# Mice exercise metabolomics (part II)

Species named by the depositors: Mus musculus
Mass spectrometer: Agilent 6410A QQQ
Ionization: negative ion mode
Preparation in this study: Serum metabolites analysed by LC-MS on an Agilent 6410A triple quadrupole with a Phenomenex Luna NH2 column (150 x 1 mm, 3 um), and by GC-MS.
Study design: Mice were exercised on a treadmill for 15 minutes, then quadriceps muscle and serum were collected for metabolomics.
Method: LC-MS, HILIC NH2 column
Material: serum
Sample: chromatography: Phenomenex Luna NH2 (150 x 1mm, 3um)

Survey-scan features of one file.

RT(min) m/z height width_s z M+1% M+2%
12.55 256.239 9.7e2 19 - - -
12.55 164.838 9.4e2 76 - - -
12.58 292.893 9.5e2 21 - - -
12.60 194.906 1.8e3 11 1 24 -
12.60 172.832 1.3e3 21 - - -
12.60 388.134 7.7e2 44 - - -
12.61 157.126 2.3e3 13 - - -
12.61 326.025 7.9e2 39 - - -
12.61 334.147 7.2e2 33 - - -
12.61 121.033 7.1e2 13 - - -
12.63 470.257 1.1e3 78 - - -
12.65 250.983 1.3e3 17 - - -
12.65 336.899 9.8e2 12 - - -
12.65 196.905 7.3e2 13 - - -
12.66 268.903 1.0e3 17 - - -
12.66 132.869 9.5e2 30 - - -
12.66 314.909 8.7e2 37 - - -
12.66 212.934 7.7e2 6 - - -
12.66 199.172 7.6e2 65 - - -
12.66 137.037 7.2e2 24 - - -
12.68 250.045 7.8e2 14 - - -
12.68 230.988 7.7e2 24 - - -
12.70 327.016 1.3e3 15 - - -
12.70 130.993 7.2e2 30 - - -
12.75 234.922 2.3e3 18 - - -
12.75 195.035 1.3e3 79 - - -
12.75 288.067 7.7e2 26 - - -
12.76 489.275 7.3e2 19 - - -
12.76 209.065 7.3e2 12 - - -
12.78 248.044 1.8e3 28 - - -
12.78 330.919 1.1e3 12 - - -
12.78 257.820 6.7e2 13 - - -
12.80 193.054 1.2e3 9 - - -
12.81 230.989 7.2e2 8 - - -
12.81 255.825 7.1e2 25 - - -
12.81 661.372 6.7e2 73 - - -
12.83 170.834 1.5e3 38 - - -
12.85 233.924 2.3e3 34 - - -
12.86 250.982 1.5e3 13 - - -
12.86 501.265 7.8e2 32 - - -
12.86 317.096 7.3e2 15 - - -
12.86 515.287 7.3e2 16 - - -
12.86 250.041 7.2e2 10 - - -
12.88 285.102 1.3e3 40 - - -
12.88 271.162 8.7e2 9 - - -
12.88 196.905 8.5e2 13 - - -
12.88 272.886 8.0e2 32 - - -
12.90 214.918 1.1e3 17 - - -
12.91 172.835 1.1e3 17 - - -
12.91 276.052 1.0e3 38 - - -
12.93 292.891 9.5e2 18 - - -
12.95 162.840 2.3e3 39 - - -
12.95 193.057 1.1e3 44 - - -
12.95 176.980 7.8e2 24 - - -
12.95 284.269 7.5e2 37 - - -
12.96 161.844 1.4e3 63 - - -
12.96 327.019 1.3e3 43 - - -
12.96 136.893 1.3e3 41 - - -
12.96 288.071 9.2e2 13 - - -
12.96 1040.038 9.1e2 85 - - -
12.96 314.910 8.0e2 11 - - -
12.96 388.133 7.9e2 30 - - -
12.96 270.939 7.4e2 6 - - -
12.98 174.956 1.7e3 36 - - -
13.00 176.047 1.2e3 34 - - -
13.00 389.117 8.1e2 6 - - -
13.00 517.274 6.9e2 15 - - -
13.00 334.152 6.7e2 15 - - -
13.01 159.847 1.4e3 57 - - -
13.01 136.938 1.3e3 54 - - -
13.01 314.907 9.5e2 47 - - -
13.03 250.979 1.3e3 10 - - -
13.03 263.056 1.2e3 40 - - -
13.03 173.959 9.4e2 52 - - -
13.03 256.239 9.0e2 7 - - -
13.03 250.045 8.5e2 17 - - -
13.03 311.911 7.9e2 29 - - -
13.05 341.034 9.1e2 62 - - -
13.05 331.103 8.4e2 22 - - -
13.05 461.268 6.6e2 25 - - -
13.06 345.090 1.7e3 37 1 25 42
13.06 635.358 9.3e2 45 - - -
13.06 250.039 7.5e2 12 - - -
13.06 417.076 6.8e2 26 - - -
13.08 330.080 8.7e2 8 - - -
13.08 290.907 8.0e2 25 - - -
13.08 208.072 7.9e2 38 - - -
13.08 130.996 6.7e2 38 - - -
13.10 312.909 2.2e3 37 - - -
13.10 196.903 9.9e2 9 - - -
13.10 503.273 9.1e2 70 - - -
13.10 513.294 6.9e2 56 - - -
13.10 257.926 6.7e2 36 - - -
13.13 248.047 1.7e3 21 - - -
13.13 171.140 1.5e3 85 - - -
13.13 115.078 1.5e3 164 - - -
13.13 271.159 1.1e3 47 - - -
13.13 235.182 7.5e2 13 - - -
13.15 211.934 9.0e2 23 - - -
13.16 339.033 1.5e3 12 - - -
